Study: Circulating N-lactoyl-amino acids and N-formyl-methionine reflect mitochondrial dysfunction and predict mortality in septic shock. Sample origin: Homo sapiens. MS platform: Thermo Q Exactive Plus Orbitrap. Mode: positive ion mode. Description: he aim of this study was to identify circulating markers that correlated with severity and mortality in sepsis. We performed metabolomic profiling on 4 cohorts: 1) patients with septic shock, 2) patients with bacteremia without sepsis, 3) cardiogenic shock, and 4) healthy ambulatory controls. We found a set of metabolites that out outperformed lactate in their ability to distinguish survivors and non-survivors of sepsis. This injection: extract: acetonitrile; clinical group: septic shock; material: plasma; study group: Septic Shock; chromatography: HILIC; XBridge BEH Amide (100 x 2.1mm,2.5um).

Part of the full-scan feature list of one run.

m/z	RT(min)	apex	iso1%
412.816	6.60	5.8e4	-
220.887	6.60	5.1e4	-
100.039	6.60	5.1e4	-
122.081	6.62	9.9e5	-
75.055	6.62	3.8e5	-
234.918	6.62	3.6e5	-
274.910	6.62	1.7e5	-
310.877	6.62	1.3e5	-
152.071	6.62	8.6e4	-
136.062	6.62	6.1e4	-
328.927	6.62	6.0e4	-
241.130	6.64	4.8e5	-
74.096	6.64	2.8e5	-
365.174	6.64	1.3e5	-
130.086	6.64	6.4e4	-
73.076	6.64	5.8e4	-
133.097	6.64	5.1e4	-
351.159	6.66	6.1e5	-
127.050	6.66	1.9e5	-
124.037	6.66	1.7e5	-
143.082	6.68	6.9e5	-
349.017	6.68	5.1e5	-
158.092	6.68	1.9e5	-
145.097	6.68	1.8e5	-
88.039	6.70	1.2e6	-
295.854	6.70	1.1e6	-
290.380	6.70	1.1e6	-
101.047	6.70	2.2e5	-
217.082	6.70	2.0e5	-
176.055	6.70	1.7e5	-
103.058	6.70	1.5e5	-
205.086	6.70	1.4e5	-
287.054	6.72	1.1e6	-
991.120	6.72	1.1e6	19
86.060	6.72	1.0e6	-
73.273	6.72	1.0e6	-
175.031	6.72	9.6e5	-
645.118	6.72	9.6e5	22
331.547	6.72	8.9e5	-
294.115	6.72	8.5e5	-
627.128	6.72	7.3e5	-
328.082	6.72	6.6e5	-
146.044	6.72	5.7e5	-
339.035	6.72	4.6e5	-
82.759	6.72	3.5e5	-
73.399	6.72	3.5e5	-
429.013	6.72	3.0e5	-
134.045	6.72	3.0e5	-
638.101	6.72	2.8e5	-
73.524	6.72	2.5e5	-
85.040	6.72	2.2e5	-
70.065	6.72	2.1e5	-
125.986	6.72	1.7e5	-
371.075	6.74	1.2e6	-
349.054	6.74	9.9e5	-
665.075	6.74	8.7e5	-
390.082	6.74	4.8e5	-
826.100	6.74	4.4e5	-
83.060	6.74	3.4e5	-
507.055	6.74	2.8e5	-
315.013	6.74	2.1e5	-
140.002	6.74	1.8e5	-
85.076	6.74	1.3e5	-
307.114	6.76	4.6e5	-
376.063	6.76	3.5e5	-
369.001	6.76	2.6e5	-
676.047	6.76	2.6e5	-
74.060	6.76	2.5e5	-
203.139	6.76	2.3e5	-
205.082	6.76	1.9e5	-
129.066	6.78	6.9e5	-
683.065	6.78	2.8e5	-
350.119	6.78	2.5e5	-
937.207	6.78	1.9e5	-
315.055	6.80	5.9e5	-
318.088	6.80	3.9e5	-
393.057	6.80	2.9e5	-
314.891	6.80	2.7e5	-
315.110	6.80	2.5e5	-
351.159	6.80	2.0e5	-
229.118	6.80	1.7e5	-
337.124	6.80	1.3e5	-
124.037	6.80	1.3e5	-
372.101	6.80	1.1e5	-
79.019	6.80	4.5e4	-
75.055	6.82	3.1e5	-
346.020	6.82	2.3e5	-
315.264	6.82	2.1e5	-
104.992	6.82	1.9e5	-
250.111	6.82	9.4e4	-
204.123	6.82	7.3e4	-
229.155	6.82	5.3e4	-
315.095	6.83	9.8e5	-
315.105	6.83	5.6e5	-
523.072	6.83	4.2e5	21
315.050	6.83	3.2e5	-
629.153	6.83	3.1e5	22
407.214	6.83	1.3e5	-
732.731	6.83	1.1e5	-
171.076	6.83	9.8e4	-
364.142	6.83	8.7e4	-
721.103	6.83	7.3e4	-
188.092	6.83	6.2e4	-
976.156	6.83	5.1e4	-
286.104	6.83	4.7e4	-
135.096	6.83	4.3e4	-
215.016	6.85	6.1e5	11
317.056	6.85	3.3e5	16
81.045	6.85	1.1e5	-
731.730	6.85	1.1e5	-
477.214	6.85	8.6e4	-
647.123	6.85	6.8e4	-
336.140	6.85	6.3e4	-
705.047	6.85	5.8e4	-
392.288	6.85	5.5e4	-
87.046	6.85	5.3e4	-
329.201	6.87	7.9e5	-
84.044	6.87	5.6e5	-
555.053	6.87	4.5e5	22
80.049	6.87	4.0e5	-
375.009	6.87	3.1e5	-
451.203	6.87	2.8e5	21
337.142	6.87	2.6e5	-
667.099	6.87	2.2e5	20
403.084	6.87	1.7e5	-
545.054	6.87	1.4e5	-
351.013	6.87	1.3e5	-
104.107	6.87	1.3e5	-
127.050	6.87	1.3e5	-
256.300	6.87	1.0e5	-
132.085	6.87	8.8e4	-
408.180	6.87	8.8e4	-
192.050	6.87	7.1e4	-
210.061	6.87	5.2e4	-
370.999	6.87	4.6e4	-
263.088	6.87	4.4e4	-
263.124	6.87	4.4e4	-
282.058	6.89	9.2e5	9
129.102	6.89	5.6e5	12
473.149	6.89	5.5e5	18
451.167	6.89	5.0e5	-
337.196	6.89	2.3e5	-
351.188	6.89	1.7e5	-
152.071	6.89	1.2e5	-
338.065	6.89	1.0e5	-
203.103	6.89	1.0e5	-
651.134	6.89	1.0e5	-
567.036	6.89	1.0e5	-
343.217	6.89	1.0e5	-
146.118	6.89	9.1e4	-
302.020	6.89	8.4e4	-
689.082	6.89	8.0e4	-
315.028	6.89	6.4e4	-
131.118	6.89	6.0e4	-
241.571	6.89	5.9e4	-
223.045	6.89	5.8e4	-
315.457	6.89	5.3e4	-
660.081	6.89	5.3e4	-
698.029	6.89	5.3e4	-
204.098	6.89	5.1e4	-
278.105	6.89	4.7e4	-
677.051	6.89	4.5e4	-
394.146	6.91	2.7e5	-
416.127	6.91	1.8e5	-
315.017	6.91	8.8e4	-
419.177	6.93	1.3e5	-
342.189	6.93	1.1e5	-
437.187	6.93	6.2e4	-
188.176	6.93	6.1e4	-
88.076	6.95	4.5e5	-
353.036	6.95	1.1e5	-
159.113	6.95	8.1e4	-
154.061	6.95	6.2e4	-
239.106	6.95	5.5e4	-
232.141	6.95	5.0e4	-
529.088	6.95	4.4e4	-
337.062	6.97	8.3e5	-
301.170	6.97	4.9e5	-
75.055	6.97	4.7e5	-
359.044	6.97	2.3e5	-
241.070	6.97	2.0e5	-
176.103	6.97	1.8e5	-
137.071	6.97	1.1e5	-
381.026	6.97	1.0e5	-
230.990	6.97	8.7e4	-
396.990	6.97	7.8e4	-
551.070	6.97	6.2e4	-
376.012	6.97	5.0e4	-
177.087	6.99	7.7e5	-
332.193	6.99	2.8e5	-
347.017	6.99	2.4e5	-
239.139	6.99	2.0e5	-
131.053	6.99	1.6e5	-
132.077	6.99	8.8e4	-
451.005	6.99	5.9e4	-
673.116	6.99	5.5e4	-
557.049	6.99	4.6e4	-
84.045	7.01	6.7e5	-
132.066	7.03	2.1e5	-
247.140	7.03	1.6e5	-
